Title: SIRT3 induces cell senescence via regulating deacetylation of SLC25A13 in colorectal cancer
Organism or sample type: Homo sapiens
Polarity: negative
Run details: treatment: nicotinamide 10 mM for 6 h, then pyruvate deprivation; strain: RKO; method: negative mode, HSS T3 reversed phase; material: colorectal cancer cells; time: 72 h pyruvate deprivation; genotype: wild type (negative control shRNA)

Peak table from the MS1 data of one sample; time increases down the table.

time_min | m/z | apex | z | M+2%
1.72 | 396.947 | 2.0e5 | - | -
1.72 | 568.963 | 1.8e5 | - | -
1.73 | 207.999 | 1.5e6 | - | -
1.73 | 336.991 | 1.2e6 | - | -
1.73 | 240.048 | 8.3e5 | - | -
1.73 | 113.022 | 8.1e5 | - | -
1.73 | 779.103 | 8.0e5 | 1 | -
1.73 | 176.055 | 7.9e5 | - | -
1.73 | 209.996 | 6.0e5 | - | -
1.73 | 267.955 | 4.4e5 | - | -
1.73 | 245.973 | 3.1e5 | - | -
1.73 | 290.986 | 2.7e5 | - | -
1.73 | 89.030 | 2.1e5 | - | -
1.73 | 497.100 | 1.9e5 | - | -
1.73 | 164.020 | 1.7e5 | - | -
1.73 | 365.954 | 1.7e5 | - | -
1.75 | 101.022 | 1.8e6 | - | -
1.75 | 306.048 | 1.1e6 | - | -
1.75 | 151.037 | 8.8e5 | - | -
1.75 | 275.987 | 7.7e5 | - | -
1.75 | 213.036 | 5.9e5 | - | -
1.75 | 111.007 | 5.7e5 | - | -
1.75 | 279.083 | 5.2e5 | - | -
1.75 | 242.077 | 5.0e5 | - | -
1.75 | 270.000 | 4.2e5 | - | -
1.75 | 290.087 | 3.3e5 | - | -
1.75 | 277.984 | 3.0e5 | - | -
1.75 | 292.985 | 2.2e5 | - | -
1.75 | 496.058 | 1.9e5 | - | -
1.75 | 150.099 | 1.7e5 | - | -
1.77 | 116.927 | 1.4e6 | - | -
1.77 | 218.028 | 1.3e6 | - | -
1.77 | 196.046 | 1.1e6 | - | -
1.77 | 363.097 | 7.3e5 | - | -
1.77 | 286.016 | 6.5e5 | - | -
1.77 | 278.054 | 3.8e5 | - | -
1.77 | 94.979 | 3.3e5 | - | -
1.77 | 355.074 | 3.0e5 | - | -
1.77 | 111.022 | 2.6e5 | - | -
1.77 | 361.117 | 2.4e5 | - | -
